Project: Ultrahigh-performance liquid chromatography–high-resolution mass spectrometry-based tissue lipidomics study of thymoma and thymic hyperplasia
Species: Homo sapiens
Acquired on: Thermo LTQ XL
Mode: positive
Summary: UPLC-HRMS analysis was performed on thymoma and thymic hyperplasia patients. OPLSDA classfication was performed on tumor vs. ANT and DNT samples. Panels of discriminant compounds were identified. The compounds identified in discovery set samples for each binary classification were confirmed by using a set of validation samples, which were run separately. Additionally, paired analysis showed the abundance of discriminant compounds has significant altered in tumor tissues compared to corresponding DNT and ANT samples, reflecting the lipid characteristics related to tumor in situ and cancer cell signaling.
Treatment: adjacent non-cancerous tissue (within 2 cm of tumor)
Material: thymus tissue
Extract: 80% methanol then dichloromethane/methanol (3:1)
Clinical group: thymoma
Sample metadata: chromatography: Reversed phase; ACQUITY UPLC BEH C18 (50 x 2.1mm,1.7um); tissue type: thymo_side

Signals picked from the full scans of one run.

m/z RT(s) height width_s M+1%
652.420 31 2.6e4 8 -
606.377 31 2.5e4 8 92
256.188 31 2.4e4 7 -
415.246 31 2.4e4 5 -
604.351 31 2.3e4 6 -
465.283 31 2.2e4 6 -
443.271 31 1.9e4 8 -
648.377 31 1.8e4 7 -
357.235 31 1.8e4 5 -
692.402 31 1.7e4 5 -
300.238 31 1.7e4 5 -
120.101 31 1.4e4 8 -
455.288 32 4.3e4 6 -
204.123 32 4.0e4 5 -
198.707 32 3.5e4 10 -
132.076 32 3.1e4 6 -
199.990 32 3.0e4 3 -
108.071 32 2.2e4 6 -
562.350 32 2.1e4 5 -
424.171 32 2.0e4 5 -
122.081 32 1.7e4 5 -
358.200 32 1.6e4 5 -
416.247 32 1.4e4 4 -
740.461 32 1.2e4 7 -
119.078 32 1.0e4 6 -
377.232 32 9.7e3 5 -
370.161 33 5.7e4 8 -
162.112 33 5.3e4 9 -
198.705 33 3.7e4 8 -
198.703 33 3.3e4 7 -
334.112 33 3.3e4 5 -
760.459 33 3.1e4 9 -
528.290 33 2.8e4 6 -
166.086 33 2.7e4 6 -
569.312 33 2.6e4 4 -
415.250 33 2.6e4 5 -
139.050 33 2.4e4 7 -
459.278 33 2.3e4 5 -
386.156 33 1.8e4 7 -
965.874 33 1.7e4 8 -
540.336 33 1.7e4 5 -
542.272 33 1.5e4 8 -
560.326 33 1.4e4 5 -
315.390 33 1.3e4 5 -
585.357 33 1.3e4 7 -
412.208 33 1.3e4 7 -
174.938 34 6.6e4 4 -
283.741 34 6.1e4 8 -
344.248 34 5.9e4 7 -
196.154 34 4.8e4 5 -
195.118 34 3.9e4 6 -
585.284 34 3.9e4 7 -
344.251 34 3.7e4 7 -
429.284 34 3.3e4 12 -
195.127 34 3.2e4 6 -
198.711 34 3.0e4 7 -
794.812 34 2.7e4 5 -
372.223 34 2.3e4 5 -
618.166 34 2.3e4 5 -
147.112 34 2.0e4 10 -
544.285 34 1.9e4 4 -
459.274 34 1.7e4 8 -
241.473 34 1.5e4 7 -
246.170 34 1.4e4 4 -
461.312 34 1.3e4 6 -
1142.258 34 1.2e4 7 -
524.434 34 1.2e4 12 -
399.747 34 9.5e3 5 -
189.052 34 6.8e4 4 -
172.133 34 2.8e4 4 -
437.243 34 2.5e4 4 -
524.259 34 2.0e4 8 -
262.237 34 2.0e4 5 -
550.273 34 1.5e4 8 -
196.898 34 1.2e4 9 -
196.738 34 1.1e4 13 -
526.274 35 6.4e4 6 24
196.817 35 6.1e4 10 -
566.269 35 2.2e4 8 -
409.159 35 2.1e4 4 -
327.193 35 1.9e4 10 -
624.275 35 1.7e4 4 -
532.264 35 1.4e4 8 -
504.334 35 1.3e4 5 -
290.269 36 4.8e4 4 -
770.385 36 3.6e4 4 61
432.321 36 2.6e4 10 -
552.326 36 2.2e4 6 -
251.185 36 1.9e4 4 -
273.254 36 1.8e4 4 -
516.268 36 1.5e4 7 -
568.321 36 1.5e4 5 -
283.165 36 1.1e4 11 -
815.183 36 1.0e4 4 -
228.195 37 6.7e4 5 -
432.256 37 5.1e4 8 -
839.336 37 4.4e4 4 -
387.179 37 3.9e4 4 -
474.282 37 2.8e4 8 -
518.307 37 2.0e4 5 50
